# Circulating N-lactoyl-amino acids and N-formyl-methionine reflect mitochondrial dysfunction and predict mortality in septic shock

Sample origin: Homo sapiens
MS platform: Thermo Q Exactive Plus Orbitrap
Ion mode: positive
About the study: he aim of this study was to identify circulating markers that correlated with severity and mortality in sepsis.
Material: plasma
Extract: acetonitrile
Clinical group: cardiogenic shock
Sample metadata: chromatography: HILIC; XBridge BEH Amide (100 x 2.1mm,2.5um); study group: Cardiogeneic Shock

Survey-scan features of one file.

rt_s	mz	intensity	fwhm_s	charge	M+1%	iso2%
280	309.178	6.2e6	6	1	15	-
282	202.155	9.7e6	7	1	8	2
282	156.077	6.3e6	14	1	8	-
284	176.139	4.3e6	11	1	8	-
285	177.135	2.0e6	6	-	-	-
286	104.107	2.5e8	8	1	0	-
286	105.110	1.3e7	8	1	2	-
286	411.049	3.2e6	6	1	9	-
286	277.212	2.2e6	6	1	15	-
286	380.095	2.2e6	6	1	17	-
287	182.081	1.1e8	6	1	10	-
287	165.055	1.9e7	6	1	9	-
287	136.076	1.7e7	6	-	-	-
287	134.118	1.1e7	7	1	7	-
287	123.044	6.1e6	6	1	7	-
287	119.049	3.2e6	6	1	8	-
287	147.044	2.8e6	5	1	10	-
287	91.054	2.0e6	6	1	8	-
287	180.049	2.0e6	6	-	-	-
288	203.053	5.8e6	5	1	6	-
288	152.071	3.8e6	4	-	-	-
288	132.102	3.0e6	11	-	-	-
289	509.177	2.4e7	6	1	26	5
289	72.081	7.3e6	4	-	-	-
289	246.108	6.1e6	5	1	10	-
289	138.055	5.8e6	5	1	7	-
289	387.150	3.0e6	6	1	15	3
289	148.097	2.6e6	4	-	-	-
291	350.084	3.4e7	6	1	15	2
291	345.129	2.0e7	6	1	16	3
291	152.071	1.4e7	5	1	9	-
291	366.058	1.4e7	7	1	14	6
291	386.155	8.7e6	6	-	-	-
291	328.103	7.8e6	6	1	16	2
291	119.016	2.1e6	8	1	6	5
292	445.182	4.0e7	5	1	21	3
292	475.192	8.3e6	5	1	22	4
292	263.142	3.0e6	6	1	10	4
292	485.162	2.4e6	7	1	24	4
292	158.067	2.0e6	8	1	6	-
293	160.097	5.0e7	7	1	8	1
293	72.081	3.8e7	7	1	4	-
293	218.150	2.9e6	6	1	11	-
294	126.022	6.3e7	6	1	2	5
294	212.103	6.7e6	6	1	10	-
294	262.165	2.4e6	6	1	13	-
294	243.101	2.0e6	5	-	-	-
297	171.076	1.6e7	5	1	7	-
297	652.338	2.8e6	6	1	28	-
299	204.123	7.7e8	7	1	10	1
299	207.142	6.2e7	7	1	10	1
299	104.071	4.7e7	6	1	4	1
299	407.239	1.9e7	5	1	20	-
299	608.312	8.1e6	6	1	30	7
299	226.105	7.6e6	5	1	10	-
299	85.028	7.2e6	6	1	4	-
299	410.257	2.6e6	5	-	-	-
299	205.121	2.3e6	7	-	-	-
300	432.270	3.8e6	4	-	-	-
300	70.065	2.5e6	4	-	-	-
301	229.155	6.6e7	6	1	11	-
301	141.066	2.0e7	3	-	-	-
301	138.053	2.9e6	3	-	-	-
301	95.060	2.2e6	6	-	-	-
302	130.086	1.5e7	8	1	6	-
302	212.103	6.2e6	5	1	9	-
302	137.071	2.4e6	8	1	8	-
302	180.049	2.3e6	8	-	-	-
302	204.030	2.3e6	6	-	-	-
302	211.069	2.0e6	3	-	-	-
302	443.166	2.0e6	7	1	25	-
302	564.286	1.9e6	5	-	-	-
304	116.071	6.7e8	7	1	0	-
304	117.074	3.7e7	7	1	2	1
304	70.065	1.3e7	6	1	9	-
304	148.004	5.1e6	7	-	-	-
304	199.069	2.1e6	5	-	-	-
304	383.116	2.1e6	13	1	12	-
304	219.027	2.0e6	16	-	-	-
304	389.136	2.0e6	8	-	-	-
305	205.068	2.1e7	7	1	6	1
305	241.155	6.6e6	7	1	11	-
305	173.092	4.9e6	6	1	7	-
306	203.053	1.3e8	15	1	7	1
306	209.073	5.2e7	15	1	0	1
306	186.112	1.2e7	9	1	9	-
306	182.081	7.5e6	12	1	7	-
306	244.079	6.6e6	14	1	9	-
306	182.048	4.5e6	8	1	5	4
306	208.069	3.5e6	15	-	-	-
306	250.099	2.6e6	14	-	-	-
306	122.081	1.9e6	6	-	-	-
307	156.077	1.9e6	16	1	7	-
308	141.066	1.8e8	5	1	7	-
308	282.120	1.2e7	6	1	12	-
308	198.088	3.8e6	5	-	-	-
309	248.149	1.3e7	6	1	12	-
309	204.134	7.9e6	7	1	8	-
309	157.061	5.7e6	15	-	-	-
309	147.047	5.0e6	6	1	6	4
309	132.102	2.0e6	26	-	-	-
310	198.097	1.2e7	9	1	7	1
310	188.128	7.9e6	8	1	10	-
310	180.087	5.8e6	9	1	7	-
310	204.118	4.5e6	8	-	-	-
310	186.107	2.1e6	8	-	-	-
312	247.093	5.6e7	5	1	10	1
313	104.071	3.8e7	8	1	4	-
313	371.215	2.3e6	5	2	34	-
314	680.370	2.8e6	6	1	31	-
314	277.089	1.9e6	6	-	-	-
315	162.113	2.2e7	5	1	7	1
315	106.086	1.2e7	5	1	5	-
315	230.096	7.2e6	5	1	8	4
315	146.092	4.7e6	6	1	5	-
315	263.074	4.1e6	5	1	9	-
315	252.078	3.2e6	5	-	-	-
315	720.365	2.2e6	6	1	31	-
315	369.199	2.0e6	5	2	27	-
316	636.344	6.4e6	5	1	31	8
316	127.050	5.1e6	5	1	5	-
316	148.097	3.9e6	17	-	-	-
316	134.081	3.3e6	3	1	8	-
316	132.077	3.1e6	6	1	4	-
316	413.141	2.7e6	5	1	18	-
316	344.134	2.5e6	5	1	16	-
316	246.091	1.9e6	4	-	-	-
317	280.139	7.3e6	5	1	11	-
317	269.124	4.9e6	5	1	12	-
317	676.339	3.1e6	5	1	32	8
317	286.159	2.6e6	5	-	-	-
319	169.036	1.3e7	6	1	5	-
319	592.318	6.9e6	6	1	26	6
320	417.198	7.0e6	5	1	18	-
320	295.129	5.8e6	5	1	14	-
320	233.063	5.2e6	5	1	8	-
320	131.118	5.1e6	8	1	5	-
320	632.312	4.7e6	5	1	26	-
320	90.055	4.6e6	4	1	4	-
320	122.081	3.3e6	14	1	5	-
321	548.292	1.1e7	5	1	24	5
321	90.055	5.6e6	4	1	3	-
321	277.090	3.1e6	4	1	10	-
322	504.265	8.9e6	5	1	21	-
322	143.082	6.7e6	5	-	-	-
322	219.027	4.9e6	5	-	-	-
322	588.286	3.2e6	5	1	27	-
322	293.063	2.8e6	6	-	-	-
322	273.108	2.1e6	5	-	-	-
322	225.047	2.1e6	5	-	-	-
323	525.195	7.4e6	5	-	-	-
323	609.216	2.5e6	5	-	-	-
326	137.944	4.0e6	4	1	3	-
326	557.080	3.3e6	4	1	19	-
328	513.054	3.3e6	5	1	18	20
328	316.920	2.3e6	12	1	8	20
328	274.852	2.0e6	15	-	-	-
328	611.030	2.0e6	3	-	-	-
328	218.943	1.9e6	14	-	-	-
329	136.940	2.8e8	13	1	2	15
329	234.917	1.3e8	12	1	4	22
329	332.894	1.1e8	10	1	7	28
329	176.875	7.5e7	15	1	1	21
329	430.871	2.1e7	9	1	9	33
329	528.848	1.7e7	7	1	10	41
329	290.884	1.4e7	13	1	5	27
329	626.825	1.1e7	7	1	15	47
329	372.829	8.2e6	10	1	6	38
329	470.806	3.6e6	10	1	9	50
329	336.890	3.3e6	9	1	7	4
329	666.760	3.1e6	7	1	19	42
329	192.907	3.0e6	13	-	-	-
329	724.802	2.8e6	6	1	18	57
329	334.874	2.4e6	12	1	6	24
329	238.913	2.0e6	12	-	-	-
329	764.737	2.0e6	6	1	29	52
332	364.931	1.3e7	6	1	4	26
332	266.954	1.1e7	6	-	-	-
332	361.921	4.4e6	6	1	8	28
332	263.944	3.7e6	6	1	7	21
332	462.908	3.1e6	6	1	6	35
332	560.885	3.1e6	6	1	10	47
332	119.925	3.0e6	12	-	-	-
332	658.861	2.8e6	6	1	9	47
332	136.947	1.9e6	7	-	-	-
333	168.977	4.8e7	6	-	-	-
333	165.967	1.7e7	6	1	3	14
333	93.065	1.5e7	5	-	-	-
333	170.975	6.9e6	6	-	-	-
333	90.055	5.2e6	5	-	-	-
333	268.952	2.1e6	6	-	-	-
333	298.990	1.9e6	5	-	-	-
334	94.930	3.1e7	9	-	-	-
334	132.077	9.0e6	6	1	4	-
334	246.004	5.9e6	6	1	8	13
334	343.981	3.3e6	6	-	-	-
335	170.033	1.4e7	6	1	5	7
335	207.989	8.5e6	6	1	5	14
335	173.052	7.7e6	6	-	-	-
335	96.928	5.1e6	13	-	-	-
